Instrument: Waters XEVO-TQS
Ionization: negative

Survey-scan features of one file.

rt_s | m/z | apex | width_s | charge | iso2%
418 | 539.756 | 9.9e7 | 8 | - | -
418 | 541.036 | 9.6e7 | 8 | - | -
418 | 541.100 | 8.1e7 | 8 | - | -
418 | 541.164 | 7.5e7 | 10 | - | -
418 | 541.228 | 6.6e7 | 8 | - | -
418 | 541.293 | 6.5e7 | 10 | - | -
418 | 541.356 | 6.1e7 | 10 | - | -
418 | 539.692 | 5.5e7 | 10 | - | -
418 | 480.215 | 5.2e7 | 10 | - | -
418 | 480.343 | 5.0e7 | 10 | - | -
418 | 480.279 | 4.8e7 | 10 | - | -
418 | 480.151 | 4.8e7 | 10 | - | -
418 | 480.407 | 4.4e7 | 10 | - | -
418 | 480.022 | 4.3e7 | 10 | - | -
418 | 479.958 | 4.2e7 | 10 | - | -
418 | 480.086 | 4.1e7 | 10 | - | -
418 | 479.894 | 3.9e7 | 10 | - | -
449 | 480.151 | 1.3e8 | 6 | - | -
449 | 480.022 | 1.3e8 | 6 | - | -
449 | 479.958 | 1.3e8 | 6 | - | -
449 | 480.086 | 1.3e8 | 6 | - | -
449 | 480.279 | 1.3e8 | 6 | - | -
449 | 480.407 | 1.3e8 | 6 | - | -
449 | 479.894 | 1.3e8 | 6 | - | -
449 | 480.343 | 1.3e8 | 6 | - | -
449 | 480.471 | 1.3e8 | 6 | - | -
449 | 480.215 | 1.2e8 | 6 | - | -
449 | 480.535 | 1.2e8 | 6 | - | -
449 | 480.599 | 1.2e8 | 6 | - | -
449 | 480.663 | 1.1e8 | 6 | - | -
449 | 479.830 | 1.1e8 | 6 | - | -
449 | 480.727 | 9.8e7 | 6 | - | -
449 | 480.791 | 9.2e7 | 10 | - | -
449 | 479.766 | 8.7e7 | 6 | - | -
449 | 480.855 | 8.4e7 | 6 | - | -
449 | 480.919 | 7.1e7 | 8 | - | -
449 | 480.983 | 5.8e7 | 10 | - | -
449 | 481.047 | 4.6e7 | 10 | - | -
449 | 277.120 | 4.4e7 | 6 | - | -
449 | 481.239 | 4.3e7 | 8 | - | -
449 | 276.992 | 4.2e7 | 10 | - | -
449 | 277.056 | 4.0e7 | 12 | - | -
449 | 277.248 | 3.9e7 | 6 | - | -
449 | 481.175 | 3.9e7 | 10 | - | -
449 | 276.864 | 3.7e7 | 10 | - | -
449 | 277.184 | 3.7e7 | 6 | - | -
449 | 277.312 | 3.4e7 | 6 | - | -
449 | 276.928 | 3.2e7 | 12 | - | -
451 | 226.918 | 3.7e7 | 8 | - | -
451 | 226.854 | 3.6e7 | 8 | - | -
453 | 568.310 | 1.1e8 | 8 | - | -
453 | 568.438 | 1.0e8 | 8 | - | -
453 | 568.374 | 1.0e8 | 8 | - | -
453 | 568.502 | 1.0e8 | 8 | - | -
453 | 568.246 | 9.9e7 | 8 | - | -
453 | 568.182 | 9.7e7 | 8 | - | -
453 | 567.990 | 9.5e7 | 10 | - | -
453 | 568.118 | 9.5e7 | 8 | - | -
453 | 568.054 | 9.3e7 | 8 | - | -
453 | 568.566 | 9.1e7 | 8 | - | -
453 | 568.630 | 8.6e7 | 8 | - | -
453 | 568.694 | 8.3e7 | 10 | - | -
453 | 567.926 | 7.7e7 | 8 | - | -
453 | 568.758 | 7.3e7 | 8 | - | -
453 | 567.862 | 7.3e7 | 10 | - | -
453 | 568.822 | 6.9e7 | 10 | - | -
453 | 568.886 | 5.8e7 | 10 | - | -
453 | 567.797 | 5.7e7 | 10 | - | -
453 | 568.950 | 5.6e7 | 8 | - | -
453 | 569.014 | 5.5e7 | 10 | - | -
453 | 569.078 | 4.8e7 | 10 | - | -
453 | 569.142 | 4.3e7 | 10 | - | -
453 | 569.206 | 3.3e7 | 8 | - | -
453 | 569.270 | 3.3e7 | 12 | - | -
461 | 327.256 | 1.3e8 | 10 | - | -
461 | 327.192 | 1.3e8 | 10 | - | -
461 | 326.936 | 1.3e8 | 10 | - | -
461 | 326.807 | 1.3e8 | 10 | - | -
461 | 326.743 | 1.3e8 | 10 | - | -
461 | 327.000 | 1.3e8 | 10 | - | -
461 | 326.871 | 1.3e8 | 10 | - | -
461 | 326.679 | 1.3e8 | 8 | - | -
461 | 327.064 | 1.3e8 | 10 | - | -
461 | 326.615 | 1.0e8 | 8 | - | -
461 | 253.364 | 5.0e7 | 8 | - | -
461 | 253.492 | 5.0e7 | 8 | - | -
461 | 253.300 | 5.0e7 | 8 | - | -
461 | 326.551 | 4.8e7 | 8 | - | -
461 | 253.428 | 4.7e7 | 8 | - | -
465 | 303.437 | 1.3e8 | 8 | - | -
465 | 303.373 | 1.3e8 | 8 | - | -
465 | 303.501 | 1.3e8 | 8 | - | -
465 | 303.309 | 1.3e8 | 8 | - | -
465 | 303.629 | 1.3e8 | 8 | - | -
465 | 303.565 | 1.3e8 | 8 | - | -
465 | 302.988 | 1.3e8 | 8 | - | -
465 | 302.732 | 1.3e8 | 8 | - | -
465 | 302.796 | 1.3e8 | 8 | - | -
465 | 302.860 | 1.3e8 | 8 | - | -
465 | 302.924 | 1.3e8 | 8 | - | -
465 | 303.245 | 1.3e8 | 8 | - | -
465 | 303.181 | 1.3e8 | 8 | - | -
465 | 303.116 | 1.3e8 | 8 | - | -
465 | 303.052 | 1.3e8 | 8 | - | -
469 | 278.721 | 1.3e8 | 6 | - | -
469 | 278.785 | 1.3e8 | 8 | - | -
469 | 278.657 | 1.2e8 | 6 | - | -
469 | 278.593 | 5.8e7 | 14 | - | -
469 | 232.938 | 4.7e7 | 39 | - | -
469 | 232.489 | 4.6e7 | 22 | - | -
469 | 232.809 | 4.6e7 | 41 | - | -
469 | 232.553 | 4.5e7 | 39 | - | -
469 | 232.745 | 4.4e7 | 47 | - | -
469 | 232.681 | 4.3e7 | 43 | - | -
469 | 232.874 | 4.3e7 | 47 | - | -
469 | 232.617 | 4.2e7 | 41 | - | -
469 | 233.002 | 4.2e7 | 41 | - | -
469 | 234.731 | 4.2e7 | 22 | - | -
469 | 233.066 | 3.9e7 | 47 | - | -
469 | 234.666 | 3.9e7 | 41 | - | -
469 | 234.859 | 3.8e7 | 37 | - | -
469 | 234.795 | 3.6e7 | 39 | - | -
469 | 232.425 | 3.5e7 | 43 | - | -
469 | 232.361 | 3.5e7 | 39 | - | -
469 | 234.602 | 3.5e7 | 43 | - | -
469 | 234.538 | 3.4e7 | 39 | - | -
469 | 234.923 | 3.4e7 | 39 | - | -
469 | 233.130 | 3.3e7 | 41 | - | -
471 | 279.297 | 1.3e8 | 8 | - | -
471 | 279.169 | 1.3e8 | 8 | - | -
471 | 279.105 | 1.3e8 | 8 | - | -
471 | 278.977 | 1.3e8 | 8 | - | -
471 | 279.041 | 1.3e8 | 8 | - | -
471 | 278.849 | 1.3e8 | 8 | - | -
471 | 278.913 | 1.3e8 | 8 | - | -
471 | 329.241 | 1.2e8 | 12 | - | -
471 | 329.113 | 1.2e8 | 12 | - | -
471 | 329.177 | 1.2e8 | 12 | - | -
471 | 329.048 | 1.1e8 | 12 | - | -
471 | 328.984 | 1.1e8 | 12 | - | -
471 | 329.305 | 1.1e8 | 12 | - | -
471 | 329.369 | 1.1e8 | 12 | - | -
471 | 328.920 | 9.8e7 | 8 | - | -
471 | 328.856 | 9.0e7 | 8 | - | -
471 | 329.433 | 8.8e7 | 12 | - | -
471 | 329.497 | 8.4e7 | 12 | - | -
471 | 329.561 | 7.7e7 | 12 | - | -
471 | 328.792 | 7.6e7 | 8 | - | -
471 | 329.625 | 6.9e7 | 6 | - | -
471 | 329.689 | 6.0e7 | 6 | - | -
471 | 329.753 | 5.6e7 | 6 | - | -
471 | 328.728 | 4.9e7 | 8 | - | -
475 | 465.489 | 4.2e7 | 6 | - | -
475 | 464.977 | 3.7e7 | 6 | - | -
485 | 255.797 | 1.3e8 | 8 | - | -
485 | 255.861 | 1.3e8 | 8 | - | -
485 | 255.925 | 1.3e8 | 10 | - | -
485 | 255.989 | 1.3e8 | 8 | - | -
485 | 256.053 | 1.3e8 | 8 | - | -
485 | 256.117 | 1.3e8 | 6 | - | -
485 | 256.182 | 1.3e8 | 6 | - | -
485 | 256.246 | 1.3e8 | 6 | - | -
485 | 256.310 | 1.3e8 | 6 | - | -
485 | 257.526 | 4.2e7 | 14 | - | -
485 | 257.462 | 3.5e7 | 18 | - | -
485 | 257.590 | 3.4e7 | 18 | - | -
485 | 137.011 | 3.3e7 | 37 | - | -
485 | 257.270 | 3.3e7 | 12 | - | -
485 | 257.398 | 3.2e7 | 14 | - | -
485 | 136.563 | 3.2e7 | 49 | - | -
487 | 255.029 | 1.3e8 | 8 | - | -
487 | 255.093 | 1.3e8 | 8 | - | -
487 | 255.157 | 1.3e8 | 8 | - | -
487 | 255.221 | 1.3e8 | 8 | - | -
487 | 254.773 | 1.3e8 | 10 | - | -
487 | 254.837 | 1.3e8 | 8 | - | -
487 | 254.901 | 1.3e8 | 10 | - | -
487 | 254.965 | 1.3e8 | 8 | - | -
487 | 255.733 | 1.3e8 | 8 | - | -
487 | 255.669 | 1.3e8 | 8 | - | -
487 | 255.285 | 1.3e8 | 10 | - | -
487 | 255.349 | 1.3e8 | 10 | - | -
487 | 255.477 | 1.3e8 | 10 | - | -
487 | 255.541 | 1.3e8 | 8 | - | -
487 | 255.605 | 1.3e8 | 8 | - | -
487 | 255.413 | 1.3e8 | 10 | - | -
487 | 132.849 | 7.3e7 | 51 | - | -
487 | 403.385 | 3.5e7 | 16 | - | -
489 | 475.221 | 5.4e7 | 16 | - | -
489 | 475.541 | 5.1e7 | 16 | - | -
489 | 132.401 | 4.5e7 | 51 | - | -
489 | 475.605 | 3.8e7 | 16 | - | -
491 | 281.090 | 1.3e8 | 10 | - | -
491 | 281.026 | 1.3e8 | 10 | - | -
491 | 280.962 | 1.3e8 | 10 | - | -
493 | 178.828 | 4.7e7 | 80 | - | -
493 | 178.700 | 4.4e7 | 104 | - | -
493 | 179.148 | 3.8e7 | 90 | - | -
496 | 475.349 | 6.2e7 | 16 | - | -
496 | 521.381 | 6.0e7 | 12 | - | -
496 | 475.285 | 5.9e7 | 16 | - | -
496 | 475.477 | 5.9e7 | 14 | - | -
496 | 521.318 | 5.8e7 | 12 | - | -
496 | 475.157 | 5.7e7 | 16 | - | -
496 | 474.901 | 5.7e7 | 14 | - | -
496 | 475.413 | 5.6e7 | 14 | - | -
496 | 474.965 | 5.6e7 | 16 | - | -
496 | 521.189 | 5.5e7 | 12 | - | -
496 | 521.253 | 5.4e7 | 10 | - | -
496 | 521.125 | 5.4e7 | 12 | - | -
496 | 475.029 | 5.2e7 | 16 | - | -
496 | 475.093 | 5.1e7 | 16 | - | -
496 | 178.764 | 5.1e7 | 77 | - | -
496 | 178.892 | 5.1e7 | 75 | - | -
496 | 521.061 | 5.0e7 | 14 | - | -
496 | 521.445 | 4.9e7 | 14 | - | -
496 | 474.837 | 4.9e7 | 14 | - | -
496 | 521.510 | 4.8e7 | 14 | - | -
496 | 520.997 | 4.6e7 | 14 | - | -
496 | 520.933 | 4.5e7 | 14 | - | -
496 | 179.020 | 4.5e7 | 88 | - | -
496 | 475.797 | 4.4e7 | 14 | - | -
496 | 178.572 | 4.2e7 | 86 | - | -
496 | 521.574 | 4.1e7 | 12 | - | -
496 | 475.733 | 3.9e7 | 14 | - | -
496 | 179.084 | 3.9e7 | 86 | - | -
496 | 475.861 | 3.9e7 | 16 | - | -
496 | 474.772 | 3.8e7 | 16 | - | -
496 | 475.669 | 3.7e7 | 14 | - | -
496 | 178.508 | 3.7e7 | 80 | - | -
496 | 475.925 | 3.6e7 | 20 | - | -
496 | 520.869 | 3.5e7 | 12 | - | -
496 | 178.444 | 3.3e7 | 82 | - | -
498 | 178.636 | 4.7e7 | 100 | - | -
498 | 178.956 | 4.6e7 | 77 | - | -
500 | 134.706 | 1.0e8 | 22 | - | -
500 | 134.834 | 1.0e8 | 24 | - | -
500 | 134.642 | 9.7e7 | 22 | - | -
500 | 134.898 | 9.4e7 | 27 | - | -
500 | 134.578 | 9.4e7 | 8 | - | -
500 | 134.770 | 9.3e7 | 24 | - | -
500 | 134.514 | 9.1e7 | 8 | - | -
500 | 135.026 | 9.1e7 | 22 | - | -
500 | 134.962 | 9.0e7 | 22 | - | -
500 | 133.041 | 8.6e7 | 8 | - | -
500 | 135.090 | 8.0e7 | 24 | - | -
500 | 132.913 | 7.6e7 | 51 | - | -
500 | 135.154 | 7.5e7 | 22 | - | -
500 | 132.977 | 7.5e7 | 24 | - | -
500 | 132.657 | 7.4e7 | 24 | - | -
500 | 132.721 | 7.3e7 | 27 | - | -
500 | 132.785 | 7.2e7 | 51 | - | -
500 | 134.450 | 7.1e7 | 8 | - | -
500 | 132.593 | 7.1e7 | 22 | - | -
500 | 132.529 | 6.8e7 | 22 | - | -
500 | 133.105 | 6.8e7 | 49 | - | -
500 | 134.386 | 6.6e7 | 8 | - | -
500 | 135.218 | 6.1e7 | 24 | - | -
500 | 132.465 | 6.0e7 | 22 | - | -
500 | 133.169 | 5.9e7 | 51 | - | -
500 | 133.233 | 4.0e7 | 51 | - | -
500 | 135.282 | 4.0e7 | 22 | - | -
500 | 134.322 | 3.8e7 | 8 | - | -
500 | 157.696 | 3.6e7 | 84 | - | -
500 | 136.755 | 3.2e7 | 49 | - | -
500 | 157.568 | 3.2e7 | 82 | - | -
500 | 136.435 | 3.2e7 | 71 | - | -
502 | 155.967 | 4.1e7 | 92 | - | -
502 | 156.095 | 4.0e7 | 73 | - | -
502 | 156.031 | 3.9e7 | 80 | - | -
502 | 157.760 | 3.4e7 | 84 | - | -
502 | 157.824 | 3.4e7 | 84 | - | -
502 | 157.888 | 3.2e7 | 86 | - | -
508 | 459.215 | 7.3e7 | 18 | - | -
508 | 459.279 | 7.3e7 | 18 | - | -
508 | 459.087 | 7.1e7 | 14 | - | -
508 | 459.407 | 7.0e7 | 16 | - | -
508 | 459.343 | 7.0e7 | 16 | - | -
508 | 459.151 | 6.5e7 | 14 | - | -
508 | 458.830 | 5.8e7 | 14 | - | -
508 | 458.959 | 5.8e7 | 16 | - | -
508 | 459.023 | 5.8e7 | 16 | - | -
508 | 459.471 | 5.7e7 | 16 | - | -
508 | 458.895 | 5.6e7 | 16 | - | -
508 | 459.535 | 5.3e7 | 16 | - | -
508 | 458.766 | 4.7e7 | 14 | - | -
508 | 459.791 | 4.6e7 | 22 | - | -
508 | 459.599 | 4.6e7 | 16 | - | -
508 | 459.663 | 4.6e7 | 12 | - | -
508 | 459.855 | 4.5e7 | 18 | - | -
508 | 459.727 | 4.4e7 | 16 | - | -
508 | 459.919 | 3.7e7 | 18 | - | -
508 | 155.583 | 3.6e7 | 80 | - | -
508 | 459.983 | 3.3e7 | 14 | - | -
510 | 819.394 | 6.7e7 | 8 | - | -
510 | 819.074 | 6.4e7 | 12 | - | -
510 | 819.586 | 6.3e7 | 12 | - | -
510 | 819.650 | 5.9e7 | 12 | - | -
510 | 819.330 | 5.9e7 | 12 | - | -
510 | 819.138 | 5.8e7 | 8 | - | -
510 | 819.202 | 5.7e7 | 12 | - | -
510 | 819.522 | 5.6e7 | 12 | - | -
510 | 819.458 | 5.5e7 | 8 | - | -
510 | 819.714 | 5.2e7 | 12 | - | -
510 | 155.775 | 4.5e7 | 73 | - | -
510 | 155.647 | 4.4e7 | 75 | - | -
510 | 819.906 | 4.3e7 | 8 | - | -
510 | 155.839 | 4.1e7 | 82 | - | -
510 | 157.632 | 3.5e7 | 84 | - | -
510 | 155.454 | 3.4e7 | 82 | - | -
510 | 156.159 | 3.3e7 | 77 | - | -
510 | 157.952 | 3.2e7 | 90 | - | -
510 | 158.016 | 3.1e7 | 82 | - | -
512 | 283.779 | 1.3e8 | 6 | - | -
512 | 283.715 | 1.3e8 | 8 | - | -
512 | 283.651 | 1.3e8 | 6 | - | -
512 | 283.523 | 1.3e8 | 8 | - | -
512 | 283.459 | 1.3e8 | 8 | - | -
512 | 283.395 | 1.3e8 | 8 | - | -
512 | 283.331 | 1.3e8 | 10 | - | -
512 | 283.587 | 1.3e8 | 8 | - | -
512 | 282.947 | 1.3e8 | 10 | - | -
512 | 282.883 | 1.3e8 | 10 | - | -
512 | 282.819 | 1.3e8 | 8 | - | -
512 | 282.755 | 1.3e8 | 8 | - | -
512 | 283.011 | 1.3e8 | 10 | - | -
512 | 283.267 | 1.3e8 | 10 | - | -
512 | 283.203 | 1.3e8 | 10 | - | -
512 | 283.139 | 1.3e8 | 10 | - | -
512 | 283.075 | 1.3e8 | 10 | - | -
512 | 283.843 | 1.1e8 | 6 | - | -
512 | 284.291 | 8.1e7 | 6 | - | -
512 | 283.971 | 8.0e7 | 6 | - | -
512 | 282.691 | 6.5e7 | 6 | - | -
512 | 155.903 | 4.4e7 | 80 | - | -
512 | 155.518 | 3.7e7 | 82 | - | -
514 | 324.951 | 1.3e8 | 55 | - | -
514 | 155.711 | 3.9e7 | 75 | - | -
518 | 325.143 | 1.3e8 | 53 | - | -
518 | 325.079 | 1.3e8 | 57 | - | -
518 | 325.015 | 1.3e8 | 55 | - | -
520 | 325.207 | 1.3e8 | 55 | - | -
520 | 324.887 | 1.3e8 | 55 | - | -
522 | 168.454 | 4.8e7 | 63 | - | -
524 | 310.928 | 1.3e8 | 51 | - | -
524 | 325.335 | 1.3e8 | 51 | - | -
524 | 325.271 | 1.3e8 | 53 | - | -
524 | 169.287 | 9.9e7 | 63 | - | -
528 | 324.887 | 1.3e8 | 55 | - | -
528 | 324.823 | 1.3e8 | 55 | - | -
528 | 746.285 | 1.3e8 | 12 | - | -
528 | 746.477 | 1.2e8 | 10 | - | -
528 | 168.902 | 1.1e8 | 63 | - | -
528 | 746.605 | 9.6e7 | 8 | - | -
528 | 746.541 | 9.5e7 | 8 | - | -
528 | 771.380 | 3.8e7 | 10 | - | -
528 | 771.508 | 3.8e7 | 12 | - | -
528 | 771.188 | 3.7e7 | 12 | - | -
528 | 771.316 | 3.5e7 | 10 | - | -
528 | 771.252 | 3.4e7 | 12 | - | -
528 | 771.124 | 3.2e7 | 12 | - | -
528 | 771.572 | 3.2e7 | 12 | - | -
528 | 771.060 | 3.2e7 | 12 | - | -
530 | 746.157 | 1.3e8 | 16 | - | -
530 | 745.773 | 1.3e8 | 12 | - | -
530 | 745.837 | 1.3e8 | 10 | - | -
530 | 745.901 | 1.3e8 | 16 | - | -
530 | 745.645 | 1.3e8 | 12 | - | -
530 | 310.864 | 1.3e8 | 49 | - | -
530 | 311.056 | 1.3e8 | 53 | - | -
530 | 745.709 | 1.3e8 | 12 | - | -
530 | 745.581 | 1.3e8 | 12 | - | -
530 | 745.517 | 1.3e8 | 12 | - | -
530 | 745.453 | 1.3e8 | 12 | - | -
530 | 745.389 | 1.3e8 | 12 | - | -
530 | 745.325 | 1.3e8 | 12 | - | -
530 | 745.261 | 1.3e8 | 12 | - | -
530 | 745.133 | 1.3e8 | 12 | - | -
530 | 745.069 | 1.3e8 | 10 | - | -
530 | 745.197 | 1.3e8 | 12 | - | -
530 | 311.120 | 1.3e8 | 49 | - | -
530 | 325.399 | 1.3e8 | 51 | - | -
530 | 746.221 | 1.3e8 | 12 | - | -
530 | 745.965 | 1.3e8 | 12 | - | -
530 | 746.093 | 1.3e8 | 10 | - | -
530 | 745.005 | 1.3e8 | 12 | - | -
530 | 746.029 | 1.3e8 | 10 | - | -
530 | 746.349 | 1.3e8 | 10 | - | -
530 | 744.941 | 1.3e8 | 12 | - | -
530 | 746.413 | 1.2e8 | 12 | - | -
530 | 168.966 | 1.1e8 | 63 | - | -
530 | 169.030 | 1.1e8 | 67 | - | -
530 | 744.877 | 1.0e8 | 12 | - | -
530 | 746.669 | 8.2e7 | 10 | - | -
530 | 746.733 | 8.1e7 | 10 | - | -
530 | 746.861 | 7.8e7 | 18 | - | -
530 | 746.797 | 7.4e7 | 12 | - | -
530 | 744.813 | 5.3e7 | 8 | - | -
530 | 326.487 | 5.0e7 | 43 | - | -
530 | 771.444 | 3.6e7 | 12 | - | -
